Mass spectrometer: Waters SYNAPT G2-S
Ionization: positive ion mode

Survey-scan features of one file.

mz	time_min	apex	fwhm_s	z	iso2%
803.9078	14.26	5.5e3	65	-	-
765.0035	14.26	5.0e3	38	-	-
839.3446	14.26	4.9e3	47	-	-
815.8144	14.26	4.2e3	35	-	-
762.4043	14.26	3.2e3	81	-	-
809.9994	14.26	2.7e3	51	-	-
795.6476	14.26	2.5e3	38	-	-
814.4667	14.34	8.3e3	16	-	-
814.2780	14.34	5.6e3	46	3	-
763.1744	14.34	3.5e3	47	-	-
775.2092	14.34	3.3e3	68	-	-
819.4080	14.34	3.0e3	39	-	-
805.1833	14.34	2.5e3	42	-	-
770.5601	14.40	7.2e3	39	3	-
651.1106	14.40	6.3e3	47	-	-
770.7246	14.40	5.8e3	60	3	-
763.2827	14.40	5.0e3	42	-	-
348.0690	14.40	4.6e3	72	-	-
363.1154	14.40	4.1e3	16	-	-
840.9393	14.40	3.3e3	42	-	-
635.1385	14.40	3.2e3	38	-	-
833.2314	14.40	3.0e3	38	-	-
836.2497	14.40	2.8e3	37	-	-
837.5888	14.40	2.5e3	26	-	-
810.2529	14.46	3.3e3	47	-	-
136.0616	14.46	3.1e3	68	-	-
822.5607	14.55	7.2e3	25	-	-
845.9568	14.55	6.5e3	68	-	-
822.4331	14.55	6.2e3	47	-	-
820.3120	14.55	5.0e3	21	-	-
849.4109	14.55	4.1e3	34	-	-
773.3967	14.55	4.1e3	47	-	-
831.4186	14.55	3.4e3	38	-	-
813.1723	14.55	3.1e3	25	-	-
823.4211	14.55	3.0e3	47	-	-
484.1138	14.55	3.0e3	56	-	-
826.7378	14.55	2.7e3	38	-	-
845.8491	14.61	3.7e3	56	-	-
769.4090	14.61	3.5e3	47	-	-
845.7575	14.61	3.3e3	46	-	-
819.1398	14.61	3.3e3	38	-	-
847.7000	14.61	3.2e3	56	-	-
615.3457	14.69	9.4e3	42	2	-
842.6903	14.69	4.9e3	30	-	-
832.2514	14.69	3.6e3	56	-	-
843.4378	14.69	3.5e3	42	-	-
794.4006	14.69	3.5e3	33	-	-
705.3037	14.69	3.2e3	38	-	-
781.4051	14.69	2.6e3	43	-	-
810.2824	14.75	7.3e3	26	-	-
769.1482	14.75	6.7e3	59	-	-
760.0461	14.75	4.7e3	30	-	-
810.0532	14.75	4.5e3	39	-	-
840.5600	14.75	4.3e3	35	-	-
812.7774	14.75	2.5e3	38	-	-
273.1439	14.84	1.1e4	21	-	-
746.6307	14.84	1.1e4	30	-	-
759.7187	14.84	9.7e3	30	-	-
828.6915	14.84	8.0e3	30	-	-
763.3854	14.84	6.2e3	30	1	-
746.1366	14.84	5.3e3	30	-	-
688.9621	14.84	5.2e3	25	-	-
845.8602	14.84	4.9e3	56	2	-
746.0477	14.84	4.7e3	21	-	-
769.0473	14.84	4.3e3	47	-	-
827.0516	14.84	3.8e3	25	-	-
705.0524	14.84	3.3e3	54	-	-
761.7162	14.84	3.2e3	34	-	-
843.7893	14.84	3.1e3	38	-	-
128.0703	14.84	3.0e3	26	-	-
705.2219	14.84	3.0e3	42	-	-
764.9390	14.84	3.0e3	35	-	-
814.6835	14.84	3.0e3	25	-	-
848.4244	14.84	2.7e3	35	-	-
824.4961	14.84	2.3e3	25	-	-
828.9683	14.90	1.1e4	30	3	-
829.1504	14.90	1.1e4	17	-	-
759.9699	14.90	1.0e4	21	-	-
759.8025	14.90	9.4e3	25	-	-
813.8660	14.90	8.3e3	17	-	-
689.0406	14.90	8.3e3	21	-	-
828.5995	14.90	6.8e3	33	-	-
688.8881	14.90	6.6e3	21	-	-
846.0614	14.90	6.4e3	72	-	-
769.2426	14.90	5.9e3	47	-	-
827.4117	14.90	5.8e3	30	-	-
746.7155	14.90	5.6e3	25	-	-
701.5104	14.90	5.4e3	17	-	-
814.3129	14.90	5.3e3	21	-	-
701.6618	14.90	4.5e3	21	-	-
688.9723	14.90	4.3e3	25	-	-
763.2934	14.90	3.5e3	25	-	-
829.3228	14.90	3.3e3	21	-	-
787.3961	14.90	3.2e3	52	-	-
758.3813	14.90	2.9e3	25	-	-
818.1481	14.90	2.7e3	38	-	-
849.5742	14.90	2.1e3	21	-	-
158.1287	14.96	9.5e3	42	-	-
116.0706	14.96	9.0e3	50	-	-
845.9682	14.96	6.7e3	47	-	-
